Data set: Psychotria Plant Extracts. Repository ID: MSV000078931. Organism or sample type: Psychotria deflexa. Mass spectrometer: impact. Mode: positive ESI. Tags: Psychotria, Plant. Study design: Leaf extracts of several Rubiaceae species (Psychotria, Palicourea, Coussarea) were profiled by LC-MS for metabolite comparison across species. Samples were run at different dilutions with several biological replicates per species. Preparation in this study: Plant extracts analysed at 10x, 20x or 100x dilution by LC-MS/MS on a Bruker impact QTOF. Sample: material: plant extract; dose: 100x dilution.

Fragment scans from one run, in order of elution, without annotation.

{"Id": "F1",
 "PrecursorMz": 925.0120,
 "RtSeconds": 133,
 "m_z": [174.9116, 229.9211, 250.8984, 267.0109, 288.9885, 339.9372, 343.9336, 350.7215, 433.9411, 451.9490, 453.9539, 543.9609, 545.9661, 565.9691, 578.9905, 635.9677, 659.0002, 677.9750, 678.9742, 769.9773, 789.9897, 791.0043, 921.7885, 922.0085, 922.7707, 923.0137],
 "i": [0.02, 0.03, 0.03, 0.02, 0.02, 0.03, 0.02, 0.02, 0.04, 0.03, 0.04, 0.02, 0.07, 0.05, 0.02, 0.02, 0.02, 0.12, 0.02, 0.02, 0.12, 0.04, 0.04, 1.00, 0.03, 0.34]}

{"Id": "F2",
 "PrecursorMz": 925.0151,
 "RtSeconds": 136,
 "m_z": [175.9899, 269.1716, 321.9281, 341.9284, 395.9016, 411.9486, 413.9400, 451.9576, 453.9568, 454.9450, 523.9578, 545.9561, 565.9631, 566.9447, 657.9624, 658.9927, 677.9745, 678.9612, 678.9803, 716.9985, 789.9921, 790.9934, 807.9854, 871.3886, 921.8655, 922.0072, 923.0194, 923.1260],
 "i": [0.05, 0.02, 0.07, 0.05, 0.02, 0.03, 0.04, 0.02, 0.06, 0.02, 0.03, 0.03, 0.09, 0.03, 0.02, 0.02, 0.10, 0.03, 0.03, 0.02, 0.22, 0.05, 0.02, 0.02, 0.03, 1.00, 0.48, 0.03]}

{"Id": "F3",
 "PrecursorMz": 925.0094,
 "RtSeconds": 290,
 "m_z": [175.9834, 229.9241, 238.9639, 247.9215, 268.9234, 277.9210, 286.9620, 321.9267, 326.8040, 379.9049, 453.9476, 545.9650, 565.9637, 566.9653, 624.0432, 677.9753, 678.9783, 679.9835, 789.9937, 790.9970, 922.0114, 922.1568, 923.0107],
 "i": [0.02, 0.03, 0.03, 0.02, 0.02, 0.02, 0.02, 0.03, 0.02, 0.02, 0.02, 0.03, 0.05, 0.04, 0.02, 0.08, 0.03, 0.03, 0.11, 0.04, 1.00, 0.02, 0.33]}

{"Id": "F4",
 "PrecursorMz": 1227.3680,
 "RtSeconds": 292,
 "m_z": [138.1301, 148.1634, 174.0993, 194.9441, 203.0522, 209.8699, 212.8880, 258.2446, 295.0120, 301.0719, 301.1215, 302.0751, 340.1315, 623.7702, 661.1586, 683.1670, 683.2035, 685.1893, 725.7550, 809.8951, 845.2499, 872.9467, 1010.1396, 1050.4109, 1059.3640, 1096.7295, 1097.9624, 1227.3562],
 "i": [0.06, 0.08, 0.08, 0.07, 0.06, 0.09, 0.08, 0.08, 0.07, 1.00, 0.08, 0.17, 0.06, 0.07, 0.09, 0.11, 0.09, 0.07, 0.07, 0.07, 0.12, 0.07, 0.07, 0.08, 0.06, 0.07, 0.07, 0.07]}

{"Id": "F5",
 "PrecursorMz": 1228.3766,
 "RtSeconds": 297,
 "m_z": [168.0882, 175.0011, 180.0715, 202.0493, 235.1213, 240.1653, 286.0356, 296.3294, 297.2072, 301.0683, 301.7295, 302.0753, 303.0617, 304.0746, 445.1062, 637.7559, 683.1932, 684.2043, 685.1992, 685.7899, 844.2593, 846.2570, 866.5773, 935.0470, 961.6164, 997.6653, 1030.2911, 1063.9613],
 "i": [0.06, 0.05, 0.05, 0.06, 0.05, 0.05, 0.05, 0.05, 0.08, 1.00, 0.06, 0.21, 0.05, 0.06, 0.05, 0.05, 0.14, 0.08, 0.05, 0.06, 0.06, 0.09, 0.05, 0.07, 0.05, 0.05, 0.05, 0.05]}

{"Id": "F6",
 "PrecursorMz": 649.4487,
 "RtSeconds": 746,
 "m_z": [158.9672, 174.0099, 184.0758, 200.9532, 201.0407, 241.9949, 246.3084, 250.8806, 275.1178, 327.1857, 329.2518, 392.9253, 417.1405, 428.6662, 439.8604, 456.8606, 459.4551, 483.3633, 486.8440, 507.5955, 510.8247, 549.8000, 551.0095, 569.4236, 615.7481, 624.1280, 636.8769, 649.4489],
 "i": [0.06, 0.06, 0.04, 0.05, 0.04, 0.04, 0.04, 0.04, 0.05, 0.03, 0.03, 0.04, 0.03, 0.03, 0.04, 0.04, 0.04, 0.03, 0.03, 0.03, 0.04, 0.03, 0.03, 0.03, 0.04, 0.04, 0.04, 1.00]}

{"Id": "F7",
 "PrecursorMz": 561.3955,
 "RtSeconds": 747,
 "m_z": [131.0012, 132.1061, 220.9431, 233.1663, 240.2428, 247.1746, 288.9179, 308.0374, 425.1259, 426.3702, 458.4279, 490.4698, 496.7622, 511.0366, 518.3334, 520.3200, 531.3190, 555.4385, 559.5385, 561.3976],
 "i": [0.05, 0.04, 0.03, 0.04, 0.03, 0.03, 0.07, 0.03, 0.03, 0.03, 0.03, 0.04, 0.03, 0.03, 0.03, 0.03, 0.03, 0.04, 0.03, 1.00]}

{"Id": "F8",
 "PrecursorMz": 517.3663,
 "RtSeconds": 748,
 "m_z": [140.9586, 163.0052, 176.0825, 187.1455, 239.0842, 260.8902, 265.9715, 294.2913, 299.3559, 312.8839, 334.8846, 419.1147, 423.8342, 462.1599, 472.5510, 477.7267, 515.4656, 517.3683],
 "i": [0.06, 0.04, 0.05, 0.06, 0.05, 0.05, 0.06, 0.06, 0.04, 0.05, 0.04, 0.05, 0.05, 0.05, 0.05, 0.07, 0.05, 1.00]}

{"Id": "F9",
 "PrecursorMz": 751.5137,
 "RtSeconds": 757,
 "m_z": [97.0662, 184.8895, 224.0930, 226.9414, 302.2345, 355.1863, 370.7320, 374.0312, 375.0713, 391.3133, 395.3078, 429.3051, 443.2983, 456.1546, 482.3661, 488.8705, 490.1960, 506.3719, 511.3105, 520.8599, 530.3005, 531.3690, 632.1140, 637.9973, 707.5646, 749.4257, 749.5333, 751.5164],
 "i": [0.06, 0.07, 0.08, 0.11, 0.07, 0.06, 0.08, 0.06, 0.06, 0.08, 0.07, 0.07, 0.06, 0.09, 0.08, 0.06, 0.07, 0.08, 0.10, 0.06, 0.07, 0.06, 0.12, 0.08, 0.08, 0.08, 0.07, 1.00]}

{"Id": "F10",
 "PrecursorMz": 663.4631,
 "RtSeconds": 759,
 "m_z": [126.9776, 184.8907, 186.8840, 207.1424, 226.9545, 257.0273, 263.1484, 265.9518, 314.1100, 321.8542, 328.2991, 366.9326, 371.2228, 376.3159, 393.2528, 398.9251, 414.7618, 427.1675, 428.8846, 480.3618, 531.3966, 607.1306, 607.5034, 623.4172, 643.4031, 659.2254, 661.1483, 663.4655],
 "i": [0.04, 0.08, 0.04, 0.04, 0.04, 0.05, 0.04, 0.04, 0.04, 0.04, 0.04, 0.04, 0.05, 0.03, 0.05, 0.04, 0.04, 0.05, 0.04, 0.04, 0.05, 0.04, 0.05, 0.04, 0.04, 0.04, 0.04, 1.00]}

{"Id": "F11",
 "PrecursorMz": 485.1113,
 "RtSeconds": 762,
 "m_z": [153.0506, 158.0724, 188.0365, 195.1912, 297.2447, 298.8425, 305.1617, 320.1422, 359.0111, 368.3748, 386.9980, 401.1580, 405.2705, 445.4629, 482.3526, 483.4110, 485.1132],
 "i": [0.15, 0.19, 0.24, 0.18, 0.19, 0.16, 0.21, 0.20, 0.21, 0.22, 0.17, 0.18, 0.21, 0.24, 0.19, 0.18, 1.00]}

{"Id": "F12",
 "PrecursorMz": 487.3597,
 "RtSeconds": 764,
 "m_z": [178.0844, 216.9169, 245.1349, 257.1322, 293.2024, 336.1051, 337.7527, 338.0820, 343.2138, 347.2002, 363.0497, 376.0852, 376.4326, 398.1815, 406.1522, 408.7476, 414.8341, 420.1819, 424.6941, 428.1959, 431.5136, 443.0044, 449.8295, 455.3721, 466.9850, 480.2695, 485.2679, 487.3614],
 "i": [0.06, 0.06, 0.05, 0.05, 0.06, 0.04, 0.04, 0.05, 0.04, 0.05, 0.05, 0.04, 0.05, 0.06, 0.05, 0.06, 0.05, 0.05, 0.04, 0.06, 0.04, 0.06, 0.07, 0.05, 0.05, 0.06, 0.05, 1.00]}
